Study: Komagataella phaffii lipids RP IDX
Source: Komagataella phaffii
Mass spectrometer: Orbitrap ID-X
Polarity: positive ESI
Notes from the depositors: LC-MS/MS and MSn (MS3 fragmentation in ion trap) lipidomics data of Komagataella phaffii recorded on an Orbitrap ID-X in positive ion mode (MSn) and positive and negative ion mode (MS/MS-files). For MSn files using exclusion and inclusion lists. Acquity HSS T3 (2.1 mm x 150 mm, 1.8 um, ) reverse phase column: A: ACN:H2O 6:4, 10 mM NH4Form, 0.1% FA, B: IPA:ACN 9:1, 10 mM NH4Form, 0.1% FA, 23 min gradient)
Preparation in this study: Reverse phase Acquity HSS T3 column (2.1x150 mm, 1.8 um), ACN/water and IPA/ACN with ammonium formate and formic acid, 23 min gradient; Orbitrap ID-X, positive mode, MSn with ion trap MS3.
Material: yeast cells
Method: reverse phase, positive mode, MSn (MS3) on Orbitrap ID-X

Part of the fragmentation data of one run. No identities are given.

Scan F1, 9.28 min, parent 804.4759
89.1051 (5), 133.1731 (6), 223.0240 (3), 243.9280 (6), 251.2680 (3), 329.2150 (5), 373.4290 (4), 396.7641 (2), 437.1400 (6), 461.1720 (27), 464.8180 (6), 549.3550 (3), 579.8410 (2), 582.3430 (4), 597.5740 (3), 717.5200 (100), 718.0590 (3), 718.8480 (6), 720.1660 (5), 736.6201 (9), 787.6450 (2)

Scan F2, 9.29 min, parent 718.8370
82.9260 (5), 158.9390 (8), 226.8220 (9), 242.9401 (100), 310.8360 (7), 362.8620 (6), 378.9990 (11), 401.0250 (10), 514.8430 (8), 701.5520 (9)

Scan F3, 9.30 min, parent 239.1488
80.9450 (5), 89.0610 (100), 119.0140 (7), 123.0291 (6), 140.9350 (5), 174.2140 (6), 220.9471 (12)

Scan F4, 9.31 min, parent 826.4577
437.0890 (58), 438.2770 (19), 458.7621 (12), 477.0800 (25), 483.2920 (11), 538.7140 (9), 546.1430 (22), 570.4330 (14), 572.8710 (15), 697.3450 (10), 708.0390 (17), 739.3380 (31), 739.6560 (100), 740.5850 (22), 747.1670 (13)

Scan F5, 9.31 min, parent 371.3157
71.0750 (19), 73.0820 (3), 83.0350 (2), 98.9120 (3), 110.9960 (48), 129.0090 (100), 143.0170 (2), 147.0710 (70), 193.1140 (3), 251.2181 (4), 259.1000 (8), 285.0970 (8), 354.8281 (11), 355.2020 (2)

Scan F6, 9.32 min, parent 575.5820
81.0740 (93), 83.0550 (27), 85.0551 (37), 93.0591 (17), 95.0871 (100), 96.0711 (6), 97.0910 (28), 99.1161 (3), 105.0110 (6), 107.1201 (13), 110.1380 (3), 119.0941 (8), 121.0890 (13), 123.0431 (31), 130.8860 (2), 133.1040 (13), 135.0970 (9), 137.1040 (10), 147.0110 (10), 148.1761 (2), 149.1050 (3), 151.1561 (4), 153.1171 (3), 161.0781 (7), 163.1410 (3), 165.0940 (5), 175.1660 (11), 179.1950 (2), 189.1150 (3), 239.2301 (2), 245.1320 (2)

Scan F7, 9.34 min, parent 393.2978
87.0991 (9), 89.0210 (17), 123.0150 (14), 133.1170 (41), 195.0440 (100), 334.9781 (13), 341.2040 (18), 359.4260 (5), 377.3270 (14)

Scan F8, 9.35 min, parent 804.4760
89.1000 (5), 105.0320 (8), 132.9991 (5), 146.9810 (13), 225.0880 (3), 226.8070 (3), 437.2861 (6), 461.2111 (10), 575.5430 (5), 599.4990 (4), 621.5860 (27), 717.4431 (100), 717.9280 (8), 733.5180 (2), 736.3521 (2), 736.7300 (8), 745.4550 (29), 745.8510 (6), 787.4500 (5)

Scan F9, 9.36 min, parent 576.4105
89.0840 (20), 94.8710 (4), 123.0130 (3), 133.1551 (23), 176.8501 (3), 218.8991 (8), 226.9120 (4), 235.0110 (8), 276.8911 (4), 277.2150 (17), 304.9330 (9), 315.3440 (4), 343.2620 (7), 391.1130 (4), 429.3030 (4), 463.0970 (8), 559.4990 (28), 576.4070 (100)

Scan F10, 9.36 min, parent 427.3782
71.0941 (37), 84.9921 (78), 121.1380 (17), 139.0191 (50), 167.0720 (13), 187.0170 (17), 203.1540 (100), 206.7910 (26), 233.8820 (17), 245.2060 (38), 269.1050 (17), 312.6880 (58), 339.2120 (23), 359.2680 (18)

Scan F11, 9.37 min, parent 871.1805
123.0610 (40), 201.2230 (34), 242.8250 (79), 336.7621 (91), 469.9920 (59), 599.0110 (53), 619.9970 (89), 803.5550 (100)

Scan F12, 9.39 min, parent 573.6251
81.0800 (100), 82.0150 (3), 83.0750 (14), 84.0240 (3), 90.9020 (14), 93.0810 (35), 95.0551 (58), 97.1131 (29), 107.0490 (16), 109.1250 (41), 111.0630 (9), 121.0990 (25), 122.9290 (7), 133.1140 (12), 135.1241 (24), 137.9740 (5), 149.1130 (22), 160.8020 (5), 219.7840 (4), 264.0310 (3)

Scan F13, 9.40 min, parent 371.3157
71.0580 (25), 83.0830 (3), 87.0770 (2), 91.0950 (4), 101.0341 (28), 111.0371 (61), 129.0410 (100), 146.9830 (43), 235.8820 (2), 237.0010 (2), 259.3170 (11), 268.1750 (4), 284.8980 (9), 354.8990 (4), 355.2821 (6)

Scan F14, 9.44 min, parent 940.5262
146.9030 (15), 148.9400 (3), 341.6590 (7), 599.7310 (8), 621.5280 (57), 738.7621 (8), 745.5560 (10), 804.1951 (7), 804.6570 (100), 805.1561 (6), 826.5750 (13), 913.1080 (8)

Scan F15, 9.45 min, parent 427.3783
70.9990 (92), 84.9860 (35), 96.8580 (22), 100.9620 (33), 111.0470 (58), 129.0280 (100), 147.1410 (22), 203.0730 (87), 207.2580 (38), 242.0341 (44), 254.7790 (19), 269.1430 (76), 287.1001 (35), 299.9710 (59), 315.1150 (44), 324.2600 (37), 340.1890 (91), 410.0010 (25)

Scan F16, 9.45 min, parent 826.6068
117.0160 (4), 124.8710 (7), 184.0410 (100), 189.2080 (8), 233.9800 (4), 418.7681 (6), 437.2100 (11), 461.1800 (6), 482.9900 (10), 622.8530 (4), 739.3420 (55), 739.6800 (16), 761.2130 (6), 778.5590 (4), 780.5720 (5), 782.1430 (4), 782.7980 (62)

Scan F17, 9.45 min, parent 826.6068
461.3231 (5), 486.8250 (2), 554.6070 (3), 570.2191 (4), 622.8270 (3), 645.1880 (2), 690.0050 (2), 690.7830 (6), 716.4490 (2), 739.1151 (2), 739.4891 (100), 740.4861 (10), 741.6561 (2), 758.7760 (7), 779.5510 (2), 782.6771 (46)

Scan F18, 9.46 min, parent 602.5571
78.9670 (4), 81.0640 (66), 81.9440 (2), 83.0491 (28), 84.9900 (3), 85.9880 (4), 93.0141 (14), 95.1220 (100), 97.0490 (29), 100.0140 (5), 105.0061 (5), 107.0420 (35), 110.0700 (7), 111.1510 (20), 112.1001 (3), 121.0940 (42), 132.9791 (10), 137.1350 (9), 139.1360 (4), 147.0030 (3), 165.0150 (3), 175.1030 (10), 176.1731 (11), 191.2420 (4), 195.0020 (4), 203.1361 (7), 263.2620 (7), 266.1850 (4), 434.2090 (3)

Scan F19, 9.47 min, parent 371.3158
71.0680 (21), 72.9540 (3), 90.8790 (3), 100.9560 (15), 110.9761 (53), 129.0650 (78), 147.0950 (100), 250.8070 (2), 259.1550 (7), 285.0540 (5), 327.0650 (3), 329.2530 (2), 343.0401 (2), 355.0470 (11)

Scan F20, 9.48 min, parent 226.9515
84.9090 (14), 90.9520 (100), 109.1320 (3), 111.1120 (2), 125.9960 (6), 158.9221 (12), 191.0761 (5)

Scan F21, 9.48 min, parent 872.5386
146.9760 (11), 322.8470 (3), 464.8690 (4), 526.4210 (2), 600.0560 (2), 603.1900 (3), 621.5350 (20), 745.6130 (19), 804.5200 (100), 804.8420 (14), 805.1690 (6), 805.7961 (10)

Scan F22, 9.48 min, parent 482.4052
89.0540 (26), 91.0130 (9), 117.0850 (4), 133.1270 (27), 159.1000 (5), 177.0080 (17), 195.0540 (6), 223.0800 (11), 224.0010 (2), 239.2190 (3), 278.9330 (3), 283.2220 (100), 284.0981 (5), 343.8670 (3), 346.9930 (2), 413.7870 (4), 441.5051 (6), 465.1900 (11), 465.9720 (4)

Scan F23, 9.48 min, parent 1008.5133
174.9941 (11), 242.9230 (5), 268.0890 (8), 288.8600 (8), 458.7410 (14), 472.8180 (7), 515.0120 (7), 560.7290 (4), 621.5090 (9), 745.9691 (6), 746.6201 (8), 804.2531 (3), 804.6500 (100), 805.6600 (6), 872.4790 (18)

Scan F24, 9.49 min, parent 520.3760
95.0000 (4), 104.0060 (54), 162.9720 (6), 184.0181 (100), 185.0690 (6)

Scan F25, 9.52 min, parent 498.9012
89.0000 (3), 91.0240 (17), 105.0911 (4), 133.0721 (3), 158.8950 (45), 226.9521 (100), 284.3551 (3), 295.0110 (5), 363.2220 (6), 384.7350 (3)

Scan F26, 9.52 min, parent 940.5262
242.7960 (6), 289.2330 (4), 425.0240 (5), 465.1430 (4), 532.8610 (6), 621.6711 (44), 622.8260 (7), 739.6010 (4), 745.5760 (60), 804.6140 (100), 805.4330 (11), 822.2811 (7)

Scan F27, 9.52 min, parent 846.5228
134.9950 (8), 162.8411 (5), 342.7641 (10), 444.4300 (6), 492.7990 (11), 573.5180 (12), 595.5421 (43), 719.5270 (25), 759.6470 (8), 778.4330 (100), 778.7950 (19)

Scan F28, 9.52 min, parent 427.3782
84.9970 (17), 111.1260 (54), 128.9730 (55), 138.8780 (22), 147.0210 (100), 156.0620 (10), 185.0361 (33), 202.7740 (32), 203.1550 (41), 217.0250 (21), 268.9920 (14), 290.7050 (48), 304.0700 (26), 312.9180 (25), 315.1011 (21), 334.0080 (22), 357.9611 (31), 381.1310 (23)

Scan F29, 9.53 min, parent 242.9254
102.0070 (6), 106.9490 (100), 121.0690 (12), 141.1260 (5), 149.1610 (8), 177.9130 (17), 180.1380 (6), 189.8971 (5), 199.1051 (4), 200.9160 (14), 202.1201 (15), 215.1250 (21), 226.1820 (23)

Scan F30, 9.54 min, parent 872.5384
147.0950 (4), 447.0140 (4), 532.6740 (8), 599.5540 (16), 621.4670 (19), 628.8130 (5), 744.1610 (4), 745.5430 (65), 746.2811 (5), 804.6321 (100), 805.0820 (9), 805.3930 (9)

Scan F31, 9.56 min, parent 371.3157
71.1051 (24), 73.0510 (11), 89.0740 (2), 91.0961 (10), 101.0600 (26), 111.0460 (58), 129.0220 (100), 135.0241 (5), 147.0190 (40), 227.0190 (4), 259.2180 (5), 284.7670 (3), 285.2350 (8), 324.6870 (2), 354.2210 (2), 354.9231 (18)

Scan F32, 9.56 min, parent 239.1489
58.9670 (5), 89.0680 (100), 90.9960 (10), 93.0111 (18), 105.1420 (9), 113.1500 (8), 121.0110 (6), 133.0450 (36), 163.0060 (27), 177.0510 (29), 221.0620 (13), 224.1330 (16)

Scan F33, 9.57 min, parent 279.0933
56.9860 (6), 80.9760 (15), 148.9740 (74), 151.0500 (13), 165.1890 (10), 167.0340 (11), 177.0970 (16), 192.9180 (10), 195.0541 (52), 210.1270 (5), 218.9141 (58), 223.1300 (100), 233.1171 (34), 233.8220 (7), 251.0141 (44)

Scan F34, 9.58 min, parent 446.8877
70.9631 (6), 73.0230 (5), 105.0520 (23), 107.0370 (56), 112.1080 (5), 133.0421 (3), 149.0421 (17), 174.8461 (54), 221.1910 (11), 223.2080 (10), 226.9300 (15), 242.8920 (100), 243.2750 (11), 246.1820 (6), 267.0680 (5), 282.6890 (5), 299.0270 (6), 357.0480 (9), 378.9080 (4), 387.4770 (5), 401.3670 (5), 402.3200 (11), 428.3040 (4), 429.6950 (5)

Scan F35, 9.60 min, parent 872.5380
147.0960 (10), 159.0080 (7), 251.1670 (6), 586.6690 (5), 594.8940 (4), 598.6970 (9), 599.7890 (15), 621.5270 (58), 624.1050 (4), 691.0890 (3), 745.4561 (27), 745.8080 (8), 747.0710 (6), 804.6511 (100), 805.0080 (3), 805.3920 (4), 806.6390 (8)

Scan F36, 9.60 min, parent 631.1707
90.9751 (10), 93.0070 (10), 215.0220 (6), 224.0580 (37), 225.0990 (19), 226.0100 (10), 227.2520 (8), 284.9340 (15), 290.0550 (7), 298.0010 (6), 299.0190 (11), 303.0680 (10), 312.6620 (10), 343.9420 (9), 355.8000 (26), 356.1330 (12), 357.0940 (100), 358.0951 (40), 358.9800 (63), 359.3300 (10), 360.0351 (23), 362.8200 (8), 371.1100 (15), 371.8210 (17), 372.9410 (64), 373.6640 (6), 374.1440 (39), 374.9070 (33), 375.2680 (25), 376.1381 (47), 378.1290 (16), 434.2820 (27), 449.9160 (26), 466.9120 (23), 467.9120 (10), 507.2241 (15)

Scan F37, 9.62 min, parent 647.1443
248.7660 (56), 271.0050 (43), 316.3530 (67), 316.8610 (50), 444.2810 (46), 465.1340 (100), 504.7661 (37), 522.4941 (49), 572.2321 (84), 589.5860 (61), 599.1350 (45)

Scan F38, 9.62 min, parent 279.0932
59.0070 (10), 70.9950 (7), 80.9710 (7), 87.0040 (8), 90.9771 (6), 100.8851 (14), 149.0781 (84), 164.8190 (6), 166.9210 (9), 195.0580 (9), 200.8990 (10), 219.0470 (52), 222.9460 (66), 233.0721 (26), 251.0770 (100), 252.7581 (9)

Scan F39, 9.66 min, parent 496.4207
89.0240 (21), 191.0450 (5), 224.0680 (3), 239.1240 (4), 271.2171 (14), 283.1541 (100), 284.0170 (5), 291.7380 (7), 293.1071 (10), 314.9710 (10), 325.1870 (6), 364.3190 (7), 375.2970 (6), 375.6890 (3), 428.0720 (15), 431.1510 (4)

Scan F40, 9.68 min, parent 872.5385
146.9950 (7), 190.8770 (2), 242.7310 (3), 260.8530 (4), 486.7000 (3), 588.5460 (2), 599.3870 (10), 608.5270 (5), 621.5840 (33), 622.3270 (4), 668.7350 (3), 745.4510 (22), 745.8990 (4), 804.5970 (100), 805.4090 (5), 805.8680 (5)
